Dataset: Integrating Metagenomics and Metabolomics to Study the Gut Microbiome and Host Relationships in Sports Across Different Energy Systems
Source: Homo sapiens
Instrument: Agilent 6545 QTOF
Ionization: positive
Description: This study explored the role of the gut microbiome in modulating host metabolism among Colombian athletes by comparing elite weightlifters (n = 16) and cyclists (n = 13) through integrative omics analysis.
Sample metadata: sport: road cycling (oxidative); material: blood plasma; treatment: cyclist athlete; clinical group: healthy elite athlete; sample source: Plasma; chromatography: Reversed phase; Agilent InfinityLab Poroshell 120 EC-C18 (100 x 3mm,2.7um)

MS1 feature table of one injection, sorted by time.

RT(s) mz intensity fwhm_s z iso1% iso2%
192 102.013 1.1e3 16 - - -
194 246.170 6.3e3 4 - - -
194 105.045 2.9e3 5 - - -
194 95.049 1.6e3 4 - - -
194 105.053 1.4e3 3 - - -
195 202.108 3.4e3 10 - - -
196 293.192 1.7e3 11 - - -
196 353.267 1.6e3 11 - - -
196 402.212 1.5e3 9 - - -
197 102.092 3.6e3 10 - - -
197 123.117 2.1e3 11 - - -
197 302.196 2.0e3 8 1 25 -
199 75.945 3.1e3 11 - - -
199 72.954 2.2e3 495 - - -
199 316.213 1.6e3 5 - - -
201 130.050 3.8e3 4 - - -
203 327.202 1.5e3 5 - - -
203 160.074 1.4e3 7 - - -
205 174.185 2.1e3 15 - - -
207 118.121 1.1e3 21 - - -
207 96.938 1.1e3 6 - - -
211 340.260 1.6e3 19 - - -
212 93.984 2.0e3 21 - - -
212 58.998 1.2e3 4 - - -
213 97.007 2.8e3 5 - - -
213 114.128 1.7e3 4 - - -
214 165.055 1.3e3 10 - - -
216 599.391 2.0e3 5 - - -
217 924.056 1.1e3 23 - - -
219 371.229 3.1e3 5 - - -
219 388.254 2.0e3 5 - - -
219 133.087 1.1e3 8 - - -
220 685.391 1.4e3 8 1 44 -
224 121.072 1.6e3 240 - - -
227 102.091 1.7e3 9 - - -
227 140.951 1.2e3 12 - - -
228 173.107 1.5e3 19 - - -
229 599.391 3.7e3 6 1 37 -
231 161.064 1.1e3 19 - - -
234 432.280 3.0e3 5 - - -
234 415.254 2.8e3 4 - - -
235 72.946 2.5e3 26 - - -
235 211.144 1.2e3 9 - - -
237 302.196 1.3e3 8 - - -
237 75.973 1.3e3 12 - - -
237 90.957 1.1e3 36 - - -
238 102.947 1.5e3 12 - - -
238 91.955 1.1e3 18 - - -
242 85.945 1.9e3 38 - - -
243 112.100 1.5e3 7 - - -
244 79.006 1.3e3 80 - - -
245 77.941 1.7e3 6 - - -
245 317.056 1.2e3 17 - - -
246 119.089 1.5e3 7 - - -
246 206.917 1.1e3 14 - - -
248 476.306 5.7e3 4 1 25 -
248 459.280 1.6e3 4 - - -
251 101.940 1.1e3 9 - - -
252 699.407 5.3e3 6 1 34 21
252 350.208 1.5e3 6 - - -
253 77.039 1.5e3 25 - - -
253 87.924 1.3e3 10 - - -
254 202.107 1.2e3 8 - - -
254 123.117 1.2e3 13 - - -
258 58.998 1.2e3 6 - - -
259 520.333 6.5e3 4 1 27 -
259 416.251 1.1e3 4 - - -
260 118.097 1.4e3 30 - - -
261 73.937 1.2e3 8 - - -
267 102.013 1.5e3 19 - - -
267 60.995 1.1e3 20 - - -
270 564.359 4.8e3 4 - - -
270 179.143 1.1e3 12 - - -
271 97.007 2.0e3 7 - - -
271 109.101 1.4e3 6 - - -
272 353.266 1.3e3 20 - - -
273 460.275 2.2e3 6 - - -
273 102.055 1.2e3 5 - - -
273 161.064 1.0e3 8 - - -
274 137.060 2.3e3 6 - - -
275 128.950 1.1e3 9 - - -
277 130.065 5.7e3 4 - - -
277 118.065 1.6e3 3 - - -
277 160.075 1.4e3 12 - - -
278 100.957 1.4e3 36 - - -
279 106.943 2.6e3 9 - - -
280 608.386 3.9e3 4 1 29 -
284 239.090 2.0e3 4 - - -
284 193.086 1.3e3 4 - - -
286 504.301 2.6e3 4 - - -
286 102.013 1.4e3 10 - - -
286 430.244 1.1e3 3 - - -
287 304.156 1.3e3 6 - - -
287 225.132 1.1e3 13 - - -
289 652.413 1.4e3 6 - - -
295 79.006 1.2e3 17 - - -
297 548.327 3.3e3 4 - - -
299 75.974 1.2e3 5 - - -
300 103.054 1.1e3 5 - - -
301 679.511 5.6e3 4 1 32 -
305 88.952 1.2e3 12 - - -
306 89.940 3.1e3 15 - - -
307 592.354 4.4e3 4 1 27 -
308 112.099 1.7e3 4 - - -
308 444.244 1.6e3 5 - - -
309 76.943 1.3e3 15 - - -
313 118.098 1.1e3 12 - - -
315 114.091 1.1e3 3 - - -
316 636.380 4.1e3 4 1 46 -
316 792.595 1.3e3 4 - - -
318 119.089 1.6e3 14 - - -
318 62.963 1.1e3 7 - - -
318 58.998 1.1e3 14 - - -
318 72.946 2.2e3 123 - - -
319 99.003 2.6e3 13 - - -
320 488.271 4.2e3 5 - - -
320 77.941 1.4e3 11 - - -
321 99.012 1.6e3 12 - - -
321 87.924 1.3e3 5 - - -
322 601.266 6.5e3 4 1 34 -
322 127.016 1.2e3 11 - - -
323 680.406 1.9e3 4 - - -
324 116.975 1.4e3 4 - - -
324 122.054 1.4e3 20 - - -
326 227.128 1.6e3 5 - - -
327 93.984 1.9e3 12 - - -
329 303.087 1.3e3 4 - - -
331 532.296 3.7e3 4 - - -
331 300.146 3.5e3 3 - - -
331 285.124 2.3e3 4 - - -
331 71.951 1.4e3 11 - - -
331 99.958 1.3e3 23 - - -
331 133.065 1.2e3 7 - - -
332 583.256 1.6e3 4 - - -
335 165.054 1.1e3 14 - - -
336 73.938 1.3e3 21 - - -
338 330.228 1.8e3 4 - - -
338 60.995 1.1e3 9 - - -
340 576.323 5.4e3 5 - - -
347 135.044 5.1e3 103 - - -
348 416.316 1.3e3 5 - - -
349 620.349 6.4e3 4 1 25 -
349 417.320 1.1e3 4 - - -
355 79.007 1.1e3 37 - - -
357 664.375 4.6e3 4 1 32 -
357 255.212 1.3e3 7 - - -
358 310.202 5.0e3 7 1 26 -
359 102.091 1.7e3 5 - - -
359 133.066 1.2e3 9 - - -
360 105.070 1.6e3 9 - - -
363 135.117 1.1e3 15 - - -
369 118.943 1.2e3 20 - - -
369 347.014 1.1e3 8 - - -
370 100.956 1.5e3 8 - - -
372 103.054 1.1e3 4 - - -
373 70.942 2.1e3 14 - - -
373 273.221 1.8e3 4 - - -
374 121.072 1.3e3 67 - - -
375 118.097 1.2e3 48 - - -
378 121.064 3.2e3 8 - - -
378 99.958 1.3e3 61 - - -
378 102.947 1.2e3 15 - - -
379 327.196 3.1e3 3 - - -
380 229.143 6.7e3 3 - - -
380 57.070 1.3e3 5 - - -
380 144.101 1.3e3 5 - - -
381 255.210 1.7e3 5 - - -
381 85.029 1.2e3 6 - - -
382 361.202 4.1e3 4 - - -
383 93.984 1.8e3 11 - - -
383 300.217 1.4e3 5 - - -
384 310.202 2.1e3 4 - - -
385 114.127 1.2e3 4 - - -
385 73.938 1.2e3 14 - - -
385 195.121 1.2e3 36 - - -
389 112.100 1.5e3 7 - - -
390 132.066 1.7e3 25 - - -
390 67.998 1.6e3 36 - - -
390 243.006 1.1e3 8 - - -
391 165.091 4.3e3 3 - - -
391 118.096 1.2e3 6 - - -
392 193.086 2.1e3 3 - - -
392 139.075 1.1e3 6 - - -
393 109.101 1.2e3 8 - - -
394 312.217 4.4e3 4 - - -
396 206.917 1.3e3 21 - - -
398 223.152 1.2e3 9 - - -
399 90.903 1.1e3 30 - - -
400 302.233 6.8e3 4 - - -
400 330.227 1.9e3 4 - - -
401 221.191 3.4e3 9 - - -
401 174.009 1.1e3 16 - - -
404 312.218 5.5e3 5 1 27 -
409 414.338 5.0e3 3 - - -
409 118.943 1.2e3 10 - - -
410 157.050 2.9e3 4 - - -
410 299.110 2.5e3 6 - - -
410 117.935 1.7e3 22 - - -
410 118.098 1.1e3 23 - - -
412 89.940 2.4e3 6 - - -
414 100.948 1.1e3 16 - - -
415 72.946 2.0e3 57 - - -
415 270.280 2.0e3 6 - - -
415 102.091 1.6e3 10 - - -
416 97.008 1.6e3 7 - - -
419 209.154 1.4e3 9 - - -
419 253.196 5.6e3 3 - - -
419 505.146 2.2e3 3 - - -
419 464.120 1.9e3 4 - - -
419 135.116 1.5e3 8 - - -
419 107.086 1.5e3 4 - - -
419 159.118 1.5e3 4 - - -
419 233.110 1.3e3 4 - - -
419 466.120 1.2e3 4 - - -
419 423.093 1.1e3 4 - - -
422 67.998 1.6e3 11 - - -
422 206.916 1.2e3 19 - - -
423 75.974 1.3e3 7 - - -
427 302.233 2.0e3 3 - - -
430 198.185 5.9e3 4 - - -
430 358.259 1.9e3 7 - - -
431 151.076 5.0e3 4 - - -
431 123.081 1.1e3 4 - - -
432 255.211 1.1e3 6 - - -
434 255.160 4.2e3 5 - - -
435 294.168 1.6e3 4 - - -
436 79.006 1.1e3 105 - - -
436 338.234 1.1e3 4 - - -
437 283.243 3.3e3 4 - - -
437 301.252 1.1e3 4 - - -
439 102.946 1.4e3 5 - - -
440 219.175 1.4e3 5 - - -
441 358.259 3.6e3 5 - - -
442 105.033 1.1e3 12 - - -
443 116.972 1.7e3 5 - - -
443 106.942 1.6e3 27 - - -
446 128.951 1.5e3 6 - - -
447 255.211 4.3e3 5 - - -
447 507.162 1.7e3 5 - - -
448 122.054 1.1e3 9 - - -
449 255.160 1.9e3 5 - - -
450 71.940 2.8e3 8 - - -
450 246.154 2.1e3 3 - - -
451 99.958 1.3e3 66 - - -
451 415.303 1.1e3 5 - - -
452 512.268 3.1e3 5 1 32 -
452 1072.743 1.5e3 13 2 75 -
453 947.937 6.0e3 9 1 21 -
453 829.950 5.7e3 12 - - -
453 948.225 5.3e3 15 - - -
453 737.623 4.7e3 14 - - -
453 737.511 4.7e3 15 3 108 -
453 804.938 3.0e3 11 - - -
453 663.962 2.3e3 7 - - -
453 805.186 1.7e3 10 - - -
453 664.263 1.4e3 9 - - -
453 664.165 1.3e3 13 - - -
453 829.875 1.3e3 12 - - -
453 84.937 1.0e3 10 - - -
454 664.062 2.6e3 6 - - -
454 919.783 2.1e3 7 - - -
454 919.639 1.8e3 12 - - -
454 664.366 1.8e3 9 - - -
454 805.058 1.6e3 15 - - -
454 947.650 1.1e3 12 - - -
455 948.083 6.8e3 7 - - -
455 299.139 4.4e3 4 - - -
455 568.244 3.1e3 4 1 46 -
455 948.512 3.0e3 10 - - -
455 584.262 2.6e3 6 - - -
455 285.124 2.5e3 4 - - -
455 737.400 2.5e3 9 1 28 -
455 948.653 2.5e3 9 - - -
455 804.810 2.1e3 5 2 56 -
455 583.254 2.1e3 3 - - -
455 919.925 1.8e3 18 - - -
455 805.065 1.4e3 14 - - -
455 637.174 1.3e3 4 - - -
455 919.494 1.2e3 11 - - -
455 920.363 1.1e3 12 - - -
456 737.735 5.7e3 14 - - -
456 948.368 5.0e3 9 - - -
456 829.574 4.9e3 12 2 91 -
456 737.956 3.5e3 8 - - -
456 829.449 3.2e3 12 1 38 -
456 830.201 2.3e3 9 - - -
456 920.069 2.0e3 11 - - -
456 414.301 1.8e3 15 - - -
456 738.289 1.4e3 9 - - -
457 829.823 6.5e3 11 - - -
457 830.324 2.2e3 8 - - -
457 947.796 2.1e3 14 1 93 -
457 920.211 1.6e3 9 - - -
457 715.611 1.2e3 8 - - -
458 715.498 1.1e3 9 - - -
459 209.117 7.0e3 4 - - -
459 251.128 3.3e3 4 - - -
459 738.068 2.2e3 11 - - -
459 97.008 1.4e3 28 - - -
459 432.313 1.3e3 10 - - -
459 1072.911 1.3e3 13 - - -
459 829.321 1.2e3 18 - - -
461 266.248 1.5e3 5 - - -
462 210.186 2.6e3 5 - - -
462 207.175 2.2e3 8 - - -
462 1047.725 1.1e3 6 - - -
462 1047.945 1.1e3 5 - - -
468 177.127 3.7e3 4 1 17 -
468 149.023 3.0e3 5 - - -
468 340.248 1.2e3 6 - - -
468 361.277 1.2e3 5 - - -
468 165.091 1.2e3 6 - - -
469 585.271 3.8e3 5 1 51 -
470 121.072 1.2e3 74 - - -
471 144.102 1.9e3 7 - - -
472 233.190 3.9e3 5 - - -
472 249.222 2.4e3 11 1 28 -
473 198.185 5.7e3 5 1 17 -
473 275.201 4.5e3 5 1 12 -
473 360.274 3.6e3 5 - - -
474 830.206 1.1e3 10 - - -
474 96.938 1.1e3 11 - - -
475 381.316 1.3e3 5 - - -
475 417.337 1.2e3 5 - - -
477 119.087 1.5e3 9 - - -
477 646.418 1.4e3 6 1 65 -
477 399.325 1.1e3 5 - - -
478 156.974 1.4e3 7 - - -
479 107.049 6.2e3 6 1 14 -
479 334.123 4.7e3 5 - - -
479 318.079 4.6e3 4 1 7 -
479 295.062 2.7e3 4 - - -
479 147.080 2.4e3 6 - - -
479 487.226 2.2e3 3 - - -
479 131.086 1.1e3 7 - - -
480 384.276 3.7e3 4 - - -
480 205.122 3.0e3 5 - - -
481 113.964 2.3e3 14 - - -
481 122.054 1.6e3 19 - - -
481 948.083 1.4e3 10 - - -
482 223.133 5.6e3 4 - - -
482 109.101 3.5e3 13 - - -
482 193.159 1.4e3 12 - - -
482 133.101 1.2e3 14 - - -
483 250.178 5.1e3 10 - - -
483 106.942 1.8e3 16 - - -
484 211.170 2.0e3 8 - - -
484 95.086 1.9e3 12 - - -
484 119.090 1.4e3 5 - - -
484 165.164 1.2e3 15 - - -
485 228.196 1.4e3 10 - - -
486 225.043 1.4e3 4 - - -
486 123.117 1.0e3 29 - - -
487 175.148 1.4e3 7 - - -
488 99.959 1.2e3 69 - - -
489 261.055 4.1e3 4 - - -
489 260.048 3.9e3 4 - - -
489 342.029 2.0e3 3 - - -
489 195.102 1.7e3 5 - - -
489 262.057 1.3e3 6 - - -
489 344.025 1.3e3 6 - - -
489 119.087 1.2e3 7 - - -
490 72.946 2.0e3 140 - - -
490 118.967 1.2e3 8 - - -
491 279.093 5.9e3 5 - - -
491 513.339 4.1e3 7 - - -
491 223.064 2.5e3 6 - - -
491 225.043 2.1e3 4 - - -
492 262.217 1.7e3 6 - - -
492 141.001 1.4e3 6 - - -
493 77.039 4.3e3 6 - - -
493 829.580 1.1e3 18 - - -
494 340.249 2.9e3 5 - - -
495 330.264 1.9e3 6 - - -
496 101.940 1.0e3 36 - - -
497 225.196 3.8e3 4 - - -
500 289.217 3.5e3 4 1 33 -
500 416.317 1.7e3 6 - - -
501 195.121 1.1e3 13 - - -
502 330.265 2.0e3 5 - - -
506 97.953 1.2e3 6 - - -
507 273.111 2.5e3 5 - - -
507 305.047 2.3e3 4 - - -
507 321.092 1.7e3 7 - - -
507 233.118 1.4e3 4 - - -
507 149.060 1.3e3 10 - - -
507 205.123 1.2e3 6 - - -
507 90.903 1.0e3 14 - - -
508 249.222 3.9e3 11 1 29 -
508 644.400 1.4e3 6 - - -
508 585.375 1.1e3 23 - - -
510 366.264 3.9e3 4 - - -
510 285.291 1.1e3 7 - - -
512 365.278 2.8e3 4 - - -
513 981.616 2.7e3 7 - - -
513 981.725 2.0e3 8 - - -
513 113.059 1.3e3 6 - - -
513 883.453 1.3e3 5 - - -
513 230.248 1.2e3 5 - - -
513 358.283 1.1e3 6 - - -
